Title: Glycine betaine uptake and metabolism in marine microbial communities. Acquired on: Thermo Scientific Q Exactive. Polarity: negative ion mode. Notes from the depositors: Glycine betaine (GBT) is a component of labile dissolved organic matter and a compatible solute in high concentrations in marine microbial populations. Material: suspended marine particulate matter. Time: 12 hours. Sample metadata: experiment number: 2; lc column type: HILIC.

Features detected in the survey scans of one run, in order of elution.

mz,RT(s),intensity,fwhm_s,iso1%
165.019,5,5.7e5,4,-
96.008,5,5.6e5,4,-
72.992,5,5.3e5,4,-
87.008,5,5.1e5,4,-
69.008,5,4.9e5,5,-
88.003,5,4.2e5,13,-
114.019,5,4.0e5,6,-
84.019,5,3.2e5,6,-
100.003,5,2.8e5,19,-
164.082,5,1.8e5,5,-
165.041,5,1.7e5,4,-
129.018,5,1.6e5,8,-
128.034,5,1.3e5,7,-
89.023,5,1.1e5,4,-
112.003,5,9.6e4,6,-
141.019,5,8.7e4,3,-
97.028,5,7.6e4,4,-
109.941,7,6.4e5,4,-
139.937,7,5.3e5,4,-
146.965,7,4.3e5,4,-
122.966,8,5.8e5,30,-
118.917,8,3.7e5,5,-
112.985,8,2.5e5,20,-
188.939,9,4.9e5,156,-
178.902,9,3.7e5,19,-
112.998,9,3.3e5,18,-
244.875,9,2.9e5,23,-
228.133,9,1.8e5,4,-
283.637,9,1.4e5,10,-
164.034,9,1.1e5,8,-
214.081,11,3.4e5,9,-
144.974,11,1.7e5,11,-
212.872,11,1.2e5,6,-
60.967,12,2.1e5,7,-
115.039,12,1.6e5,19,-
117.018,13,5.7e5,22,-
228.124,13,1.8e5,5,-
61.027,14,3.4e5,18,-
121.028,14,3.1e5,49,-
61.036,14,2.7e5,14,-
350.839,14,2.3e5,24,-
239.140,14,1.5e5,11,-
156.920,14,1.4e5,19,-
115.075,15,3.6e5,97,-
101.023,15,2.0e5,26,-
456.804,15,1.5e5,22,-
87.044,16,3.4e5,13,-
227.202,16,1.5e5,20,-
158.007,16,4.0e5,40,-
92.049,16,1.8e5,37,-
128.034,16,1.2e5,18,-
150.066,17,3.1e5,6,-
138.066,17,2.1e5,9,-
87.019,17,9.9e4,6,-
171.067,18,6.4e5,6,-
131.035,18,6.1e5,6,-
121.051,18,5.5e5,10,-
118.040,18,5.3e5,6,-
133.051,18,5.0e5,9,-
157.051,18,4.7e5,6,-
159.067,18,4.6e5,6,-
186.078,18,4.3e5,9,-
148.051,18,4.0e5,9,-
144.056,18,3.8e5,6,-
147.067,18,3.8e5,8,-
163.062,18,3.7e5,10,-
134.035,18,3.5e5,11,-
177.077,18,1.7e5,9,-
143.915,18,1.7e5,13,-
80.011,19,5.4e5,42,-
284.868,19,2.0e5,47,-
390.832,19,1.3e5,27,-
612.798,19,1.1e5,12,-
129.091,19,1.1e5,24,-
157.015,20,5.5e5,56,-
85.028,20,2.9e5,42,-
166.957,20,2.9e5,27,-
72.008,20,2.9e5,19,-
336.328,20,1.2e5,18,-
87.044,21,3.5e5,24,-
164.035,22,1.3e5,33,-
80.916,23,1.1e5,14,-
506.833,24,1.6e5,19,-
400.868,25,4.4e5,110,-
146.024,25,1.2e5,14,-
82.029,26,4.5e5,5,-
111.055,26,2.8e5,7,-
138.066,26,2.6e5,6,-
65.997,26,2.2e5,10,-
124.051,26,2.1e5,19,-
92.024,27,5.6e5,5,-
68.013,27,4.0e5,6,-
150.066,27,2.7e5,5,-
99.019,27,2.7e5,8,-
100.039,27,2.6e5,34,-
110.035,27,2.4e5,10,-
107.024,27,2.4e5,6,-
300.980,27,2.2e5,15,-
173.082,27,1.6e5,10,-
172.062,27,1.6e5,9,-
60.957,28,3.6e5,23,-
144.975,28,1.0e5,12,-
294.904,29,5.4e5,128,-
61.017,29,4.3e5,37,-
61.002,30,5.1e5,5,-
60.967,30,3.3e5,8,-
228.101,30,1.9e5,8,-
63.999,30,1.5e5,11,-
121.051,33,5.4e5,4,-
130.040,33,3.9e5,9,-
118.040,33,3.8e5,5,-
157.051,33,3.4e5,12,-
162.066,33,1.4e5,10,-
135.067,33,1.1e5,12,-
60.956,34,2.3e5,8,-
347.886,34,1.6e5,12,-
189.078,34,1.2e5,9,-
141.000,35,1.4e5,12,-
440.861,36,2.3e5,97,-
96.969,36,1.4e5,12,-
195.905,36,1.3e5,20,-
228.096,37,2.0e5,8,-
239.140,37,8.4e4,9,-
143.915,40,1.2e5,31,-
60.979,42,5.5e5,8,-
88.003,42,1.1e5,8,-
144.975,43,1.5e5,15,-
145.983,43,1.5e5,36,-
228.090,44,2.0e5,9,-
115.039,44,1.8e5,16,-
60.870,45,6.3e5,5,-
82.040,45,5.2e5,7,-
120.056,45,4.3e5,10,-
175.062,45,2.4e5,12,-
300.980,45,2.3e5,8,-
198.078,45,1.8e5,15,-
61.998,46,2.0e5,7,-
87.019,46,1.1e5,10,-
228.085,47,1.9e5,5,-
136.051,48,4.2e5,11,-
133.051,48,3.9e5,11,-
131.035,48,3.6e5,19,-
186.078,48,3.5e5,26,-
311.169,48,1.3e5,27,-
334.897,49,4.4e5,147,-
506.833,49,1.4e5,15,-
141.000,49,1.1e5,6,-
60.957,50,2.7e5,12,-
68.013,51,5.5e5,14,-
82.029,51,5.3e5,10,-
81.045,51,4.9e5,6,-
99.019,51,4.3e5,9,-
148.051,51,4.1e5,23,-
150.066,51,4.0e5,23,-
122.035,51,3.5e5,11,-
147.067,51,2.9e5,16,-
61.011,51,1.4e5,5,-
61.002,52,4.9e5,7,-
61.027,52,3.4e5,7,-
146.965,52,1.5e5,22,-
228.080,53,2.1e5,9,-
129.091,54,1.7e5,15,-
154.086,55,1.3e5,24,-
138.019,56,1.1e5,23,-
146.024,58,1.4e5,11,-
91.029,59,6.4e5,5,-
145.051,59,5.2e5,5,-
121.051,59,5.1e5,11,-
61.003,59,4.7e5,4,-
105.045,59,3.8e5,11,-
130.040,59,3.5e5,13,-
134.035,59,3.1e5,14,-
157.051,59,3.0e5,14,-
198.078,59,2.2e5,11,-
144.056,59,1.8e5,10,-
90.970,59,1.3e5,5,-
72.992,61,1.1e5,7,-
60.957,62,3.1e5,28,-
96.056,62,1.5e5,10,-
61.027,64,3.5e5,13,-
82.040,65,5.6e5,4,-
163.062,65,4.9e5,6,-
124.051,65,2.6e5,12,-
228.070,65,2.5e5,5,-
159.067,65,2.4e5,11,-
110.035,65,2.2e5,12,-
162.066,65,1.9e5,11,-
189.078,65,1.7e5,11,-
135.067,65,1.4e5,9,-
115.039,66,1.3e5,9,-
141.000,72,1.2e5,37,-
87.008,73,1.4e5,52,-
60.979,74,2.4e5,30,-
268.925,74,2.3e5,14,-
228.065,74,2.1e5,10,-
506.832,74,1.7e5,29,-
336.328,74,1.2e5,27,-
213.074,75,2.5e5,8,-
347.886,75,9.2e4,10,-
90.970,76,1.4e5,25,-
65.013,77,4.5e5,5,-
68.013,77,2.9e5,7,-
138.019,77,1.4e5,33,-
82.040,78,5.0e5,5,-
136.051,78,3.5e5,17,-
124.051,78,2.1e5,7,-
114.019,78,1.7e5,11,-
138.066,78,1.5e5,6,-
105.045,79,5.8e5,6,-
121.051,79,5.4e5,6,-
118.040,79,4.7e5,7,-
157.051,79,4.4e5,6,-
134.035,79,4.0e5,8,-
163.062,79,3.9e5,9,-
122.035,79,2.3e5,18,-
161.083,79,1.9e5,9,-
143.915,79,1.0e5,10,-
136.891,79,9.6e4,8,-
61.002,81,5.2e5,7,-
210.059,81,2.7e5,30,-
60.967,82,2.5e5,8,-
130.040,83,4.0e5,7,-
92.049,83,1.5e5,54,-
115.039,83,1.2e5,24,-
123.901,84,1.5e5,15,-
144.975,84,1.4e5,17,-
115.003,84,1.2e5,28,-
165.019,84,1.1e5,34,-
228.059,85,2.0e5,18,-
61.999,85,1.8e5,8,-
138.066,86,1.4e5,10,-
61.009,87,1.5e5,9,-
336.328,87,9.0e4,7,-
82.040,88,5.4e5,12,-
147.067,88,3.0e5,9,-
99.019,88,1.6e5,8,-
283.637,88,8.8e4,13,-
63.999,89,1.6e5,20,-
114.019,90,1.2e5,7,-
107.024,91,1.1e5,11,-
143.915,91,1.1e5,10,-
61.027,92,2.9e5,23,-
256.236,92,2.7e5,28,-
154.087,92,1.5e5,62,-
103.998,94,1.1e5,9,-
60.967,95,3.0e5,19,-
80.916,96,1.3e5,8,-
146.024,96,1.3e5,70,-
239.140,97,1.4e5,38,-
300.980,99,1.6e5,9,-
186.078,101,1.2e5,9,-
228.050,102,2.1e5,21,-
61.998,103,2.0e5,16,-
115.003,103,1.2e5,14,-
109.941,103,7.6e4,7,-
61.004,105,4.1e5,6,-
317.140,105,3.1e5,7,-
60.978,105,2.2e5,21,-
95.024,105,1.2e5,5,-
265.148,106,4.2e5,6,-
61.017,106,3.9e5,24,-
297.153,106,3.3e5,6,-
325.185,106,1.5e5,17,-
311.169,107,2.6e5,8,-
84.008,108,2.6e5,10,-
105.935,109,1.3e5,15,-
228.044,110,2.1e5,11,-
103.998,111,1.1e5,11,-
82.029,112,6.2e5,5,-
136.051,112,4.7e5,5,-
99.019,112,3.6e5,9,-
95.024,112,3.4e5,10,-
115.039,113,1.2e5,10,-
60.967,115,2.9e5,7,-
281.249,115,8.4e4,8,-
227.201,116,1.7e5,25,-
129.091,116,1.5e5,63,-
118.991,116,4.1e5,5,-
60.979,116,2.0e5,18,-
229.144,116,1.5e5,7,-
136.051,117,5.9e5,6,-
130.040,117,5.9e5,8,-
293.176,117,5.8e5,10,-
159.067,117,5.3e5,6,-
118.040,117,5.3e5,7,-
150.066,117,5.2e5,6,-
133.051,117,5.1e5,6,-
186.078,117,5.0e5,6,-
81.045,117,5.0e5,6,-
147.067,117,4.8e5,5,-
148.051,117,4.7e5,6,-
134.035,117,4.7e5,6,-
111.055,117,4.2e5,5,-
157.051,117,3.8e5,7,-
146.071,117,3.5e5,7,-
175.062,117,3.3e5,8,-
124.051,117,3.2e5,5,-
198.078,117,2.9e5,4,-
90.009,117,2.7e5,9,-
125.035,117,1.8e5,7,-
112.998,117,1.5e5,61,-
183.067,117,1.4e5,10,-
165.077,117,1.1e5,7,-
82.029,119,5.1e5,6,-
123.055,119,4.4e5,9,-
110.035,119,3.7e5,7,-
122.035,119,3.5e5,8,-
107.024,119,2.2e5,5,-
228.038,119,1.8e5,19,-
114.019,119,1.6e5,12,-
440.861,119,1.6e5,23,-
201.149,119,1.2e5,7,-
199.170,120,6.1e5,10,-
61.027,121,3.9e5,25,-
284.268,122,2.5e5,76,-
187.133,123,3.2e5,7,-
185.154,124,2.1e5,9,-
141.000,124,1.2e5,11,-
103.998,125,1.2e5,11,-
146.965,126,1.5e5,62,-
253.145,127,1.5e5,12,-
228.035,128,1.8e5,9,-
100.039,129,1.3e5,16,-
284.868,129,7.9e4,12,-
120.056,130,6.2e5,4,-
171.067,130,4.5e5,8,-
163.062,130,3.3e5,7,-
214.080,130,2.1e5,5,-
506.832,130,1.3e5,9,-
65.997,131,3.1e5,6,-
68.013,131,2.1e5,12,-
111.055,131,1.7e5,13,-
96.008,131,1.6e5,24,-
231.974,131,1.5e5,9,-
89.042,132,1.6e5,12,-
165.019,132,1.4e5,11,-
117.018,134,1.3e5,24,-
138.066,134,1.1e5,13,-
170.027,135,2.5e5,11,-
61.005,135,2.4e5,14,-
90.970,135,1.2e5,29,-
76.969,135,1.1e5,5,-
268.925,135,9.5e4,9,-
159.102,135,3.1e5,8,-
228.031,135,2.2e5,22,-
105.045,136,6.4e5,8,-
171.067,136,6.4e5,7,-
157.051,136,5.3e5,8,-
147.067,136,4.4e5,8,-
134.035,136,4.2e5,8,-
148.051,136,4.2e5,10,-
213.963,136,3.9e5,9,-
159.067,136,3.8e5,6,-
173.082,136,2.8e5,4,-
122.035,136,2.2e5,18,-
72.008,136,1.8e5,33,-
239.140,136,1.3e5,29,-
112.985,137,3.8e5,9,-
61.017,137,2.7e5,11,-
92.049,138,1.7e5,18,-
103.998,138,1.3e5,5,-
102.055,138,9.5e4,12,-
157.012,138,8.1e4,11,-
61.003,139,2.6e5,7,-
213.073,139,1.7e5,7,-
144.975,141,1.5e5,10,-
155.071,142,1.2e5,7,-
215.165,143,1.9e5,7,-
118.926,143,1.3e5,10,-
61.027,144,3.4e5,21,-
61.999,144,2.0e5,15,-
185.118,144,1.1e5,12,-
199.007,145,2.3e5,5,-
165.963,146,3.6e5,16,-
60.957,146,2.6e5,12,-
325.187,147,1.8e5,6,-
103.998,147,1.2e5,9,-
145.086,148,3.4e5,6,-
141.001,148,1.1e5,9,-
161.187,148,7.6e4,6,-
180.033,149,1.8e5,10,-
138.019,149,1.3e5,34,-
92.024,150,5.1e5,4,-
202.123,150,3.8e5,6,-
100.039,150,1.5e5,10,-
110.035,150,1.2e5,5,-
179.034,151,2.0e5,6,-
129.055,151,1.9e5,14,-
171.012,151,1.9e5,6,-
281.161,151,1.8e5,6,-
61.010,151,1.3e5,10,-
175.097,151,1.2e5,13,-
148.070,152,1.7e5,12,-
336.328,152,1.3e5,23,-
137.023,152,1.2e5,11,-
173.118,153,2.5e5,7,-
60.967,154,3.2e5,20,-
193.050,154,2.2e5,20,-
121.051,155,5.7e5,4,-
105.045,155,5.0e5,4,-
